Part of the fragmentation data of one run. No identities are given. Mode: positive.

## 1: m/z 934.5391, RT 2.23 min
BEGIN PEAKS
311.2597[197]
312.2642[53]
313.2746[1000]
314.2783[160]
339.2540[137]
452.2766[47]
454.2945[83]
END PEAKS

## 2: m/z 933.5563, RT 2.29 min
BEGIN PEAKS
311.2592[127]
313.2748[1000]
314.2787[195]
339.2545[289]
340.2520[42]
433.2355[51]
452.2796[38]
454.2932[95]
476.2738[120]
477.2782[57]
480.2703[41]
END PEAKS

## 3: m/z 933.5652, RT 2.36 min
BEGIN PEAKS
311.2585[137]
313.2744[674]
314.2766[132]
339.2880[1000]
340.2920[210]
341.2962[39]
436.2845[49]
454.2936[180]
455.2969[35]
476.2748[48]
480.3045[127]
481.3140[40]
END PEAKS

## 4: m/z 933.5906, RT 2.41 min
BEGIN PEAKS
311.2592[52]
313.2741[318]
314.2753[68]
339.2897[1000]
340.2945[248]
341.2971[37]
433.2336[32]
436.2816[77]
454.2935[225]
455.2969[59]
476.2700[37]
480.3080[138]
481.3114[55]
END PEAKS

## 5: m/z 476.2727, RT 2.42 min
BEGIN PEAKS
308.2948[72]
313.2771[112]
339.2901[1000]
340.2943[57]
415.2215[64]
433.2334[295]
434.2380[59]
END PEAKS

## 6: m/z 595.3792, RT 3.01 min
BEGIN PEAKS
301.1400[142]
315.1979[35]
497.3460[36]
509.2717[35]
595.3810[1000]
END PEAKS

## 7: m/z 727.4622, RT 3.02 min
BEGIN PEAKS
585.4897[43]
727.4608[1000]
END PEAKS

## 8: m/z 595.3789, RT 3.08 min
BEGIN PEAKS
301.1402[149]
302.1427[35]
315.1899[31]
509.2749[38]
595.3823[1000]
END PEAKS

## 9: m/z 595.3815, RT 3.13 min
BEGIN PEAKS
301.1416[243]
302.1456[39]
315.1932[40]
319.2268[35]
595.3821[1000]
END PEAKS

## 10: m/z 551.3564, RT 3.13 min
BEGIN PEAKS
465.2462[37]
551.3548[1000]
END PEAKS

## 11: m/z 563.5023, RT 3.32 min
BEGIN PEAKS
293.1729[1000]
294.1746[169]
560.3156[89]
561.3790[43]
END PEAKS

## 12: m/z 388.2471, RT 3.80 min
BEGIN PEAKS
216.0976[37]
276.1218[216]
277.1215[51]
328.2196[42]
388.2480[1000]
END PEAKS

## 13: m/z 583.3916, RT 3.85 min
BEGIN PEAKS
302.2099[1000]
303.2175[254]
583.3928[595]
END PEAKS

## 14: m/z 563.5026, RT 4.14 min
BEGIN PEAKS
368.3505[556]
445.2382[284]
490.2346[224]
503.2477[217]
504.2543[1000]
505.2601[317]
560.8183[212]
END PEAKS

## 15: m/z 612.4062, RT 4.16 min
BEGIN PEAKS
440.2488[43]
552.3775[54]
612.4088[1000]
END PEAKS

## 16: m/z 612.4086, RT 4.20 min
BEGIN PEAKS
311.2954[46]
552.3801[37]
612.4120[1000]
END PEAKS

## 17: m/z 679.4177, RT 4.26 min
BEGIN PEAKS
311.2926[46]
538.3630[38]
598.3990[37]
676.0812[58]
676.4169[40]
676.7339[42]
679.4189[1000]
END PEAKS

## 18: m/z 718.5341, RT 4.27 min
BEGIN PEAKS
237.2236[64]
265.2533[76]
280.2617[101]
308.2944[49]
549.4891[245]
550.4889[108]
575.5022[1000]
576.5109[363]
577.5170[954]
578.5234[319]
579.5228[126]
715.0953[70]
715.4341[54]
715.9288[70]
716.4391[91]
END PEAKS

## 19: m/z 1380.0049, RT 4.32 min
BEGIN PEAKS
549.4879[1000]
550.4913[375]
551.4998[112]
690.5067[292]
691.5112[98]
692.5140[36]
END PEAKS

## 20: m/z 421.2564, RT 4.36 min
BEGIN PEAKS
153.0479[49]
171.0617[68]
227.1239[54]
309.1290[250]
361.2369[160]
421.2572[1000]
END PEAKS

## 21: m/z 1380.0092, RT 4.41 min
BEGIN PEAKS
549.4882[1000]
550.4894[385]
551.4993[133]
690.5051[314]
691.5121[121]
692.5188[38]
END PEAKS

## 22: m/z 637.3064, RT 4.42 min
BEGIN PEAKS
337.0240[320]
338.0280[47]
393.0878[247]
394.0916[45]
469.1155[71]
525.1801[240]
526.1833[92]
581.2441[1000]
582.2463[317]
583.2484[49]
637.3065[238]
END PEAKS

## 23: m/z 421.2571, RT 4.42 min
BEGIN PEAKS
153.0465[115]
171.0615[135]
227.1277[96]
309.1343[172]
310.1324[54]
361.2320[122]
362.2408[89]
421.2558[1000]
END PEAKS

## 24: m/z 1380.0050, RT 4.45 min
BEGIN PEAKS
549.4887[1000]
550.4901[389]
551.4979[117]
690.5072[313]
691.5109[126]
692.5115[50]
END PEAKS

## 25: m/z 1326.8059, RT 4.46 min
BEGIN PEAKS
549.4881[1000]
550.4919[338]
551.4958[97]
690.5046[224]
691.5104[88]
END PEAKS

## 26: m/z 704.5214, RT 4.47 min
BEGIN PEAKS
294.2781[85]
561.4874[331]
562.4897[169]
563.4998[1000]
564.5064[427]
565.5092[163]
659.2866[376]
660.2904[826]
661.2920[295]
662.2862[57]
701.3936[106]
END PEAKS

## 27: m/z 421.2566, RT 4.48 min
BEGIN PEAKS
153.0497[104]
171.0603[134]
227.1277[41]
249.1117[47]
309.1310[184]
310.1304[42]
361.2394[237]
362.2403[62]
418.2841[49]
421.2569[1000]
END PEAKS

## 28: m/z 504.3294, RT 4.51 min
BEGIN PEAKS
236.1270[92]
254.1381[36]
332.1839[63]
392.2063[91]
444.3086[155]
502.3108[184]
504.3299[1000]
END PEAKS

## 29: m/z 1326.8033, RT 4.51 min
BEGIN PEAKS
549.4897[1000]
550.4921[342]
551.4971[100]
690.5074[198]
691.5110[81]
END PEAKS

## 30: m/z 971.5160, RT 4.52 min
BEGIN PEAKS
335.2207[895]
336.2232[235]
581.2460[50]
637.3039[44]
638.3085[36]
659.2879[1000]
660.2910[396]
661.2950[104]
END PEAKS

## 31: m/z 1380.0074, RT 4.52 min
BEGIN PEAKS
549.4877[1000]
550.4906[366]
551.4976[84]
690.5070[280]
691.5077[113]
END PEAKS

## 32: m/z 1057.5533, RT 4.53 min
BEGIN PEAKS
309.1373[30]
418.2937[395]
419.2986[144]
421.2553[1000]
422.2585[250]
423.2680[122]
424.2781[30]
549.4833[66]
659.2873[59]
END PEAKS

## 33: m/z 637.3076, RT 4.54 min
BEGIN PEAKS
239.0452[30]
337.0248[363]
338.0280[41]
393.0867[260]
394.0885[42]
469.1154[68]
525.1810[241]
526.1824[60]
581.2443[1000]
582.2466[311]
583.2487[47]
637.3055[281]
END PEAKS

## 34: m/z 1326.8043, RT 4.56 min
BEGIN PEAKS
549.4869[1000]
550.4894[378]
551.4918[111]
690.5042[194]
691.5094[78]
END PEAKS

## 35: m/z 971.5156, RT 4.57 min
BEGIN PEAKS
335.2198[1000]
336.2227[207]
337.2227[33]
659.2858[841]
660.2877[363]
661.2905[62]
END PEAKS

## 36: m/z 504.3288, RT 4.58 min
BEGIN PEAKS
234.1062[38]
236.1275[71]
249.1182[27]
254.1381[31]
330.1669[48]
332.1837[47]
392.2017[92]
393.2051[28]
442.2948[34]
444.3070[257]
445.3100[75]
502.3139[170]
504.3293[1000]
END PEAKS

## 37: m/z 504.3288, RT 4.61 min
BEGIN PEAKS
236.1235[57]
252.1187[22]
254.1402[28]
332.1829[88]
388.2519[22]
390.1911[20]
392.2047[79]
393.2134[21]
444.3077[230]
445.3073[51]
502.3121[86]
504.3301[1000]
END PEAKS

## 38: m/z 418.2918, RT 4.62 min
BEGIN PEAKS
306.1695[141]
416.2779[57]
418.2918[1000]
END PEAKS

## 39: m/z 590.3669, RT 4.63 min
BEGIN PEAKS
216.1405[31]
278.1407[36]
280.1591[71]
358.1947[46]
418.2248[92]
470.3222[66]
528.3334[39]
530.3450[214]
531.3472[88]
587.3746[93]
587.6917[166]
588.0345[87]
588.3487[141]
590.3668[1000]
END PEAKS

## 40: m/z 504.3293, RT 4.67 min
BEGIN PEAKS
236.1317[86]
332.1839[64]
390.1912[63]
392.2076[55]
442.2950[77]
444.3066[198]
445.3070[53]
502.3105[115]
504.3300[1000]
END PEAKS

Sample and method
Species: Pseudomonas fluorescens
Acquired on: Bruker micrOTOF II
Sample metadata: method: Bruker micrOTOF II LC-MS/MS; setting: wheat rhizosphere
Dataset: Large Pseudomonas UK Collection
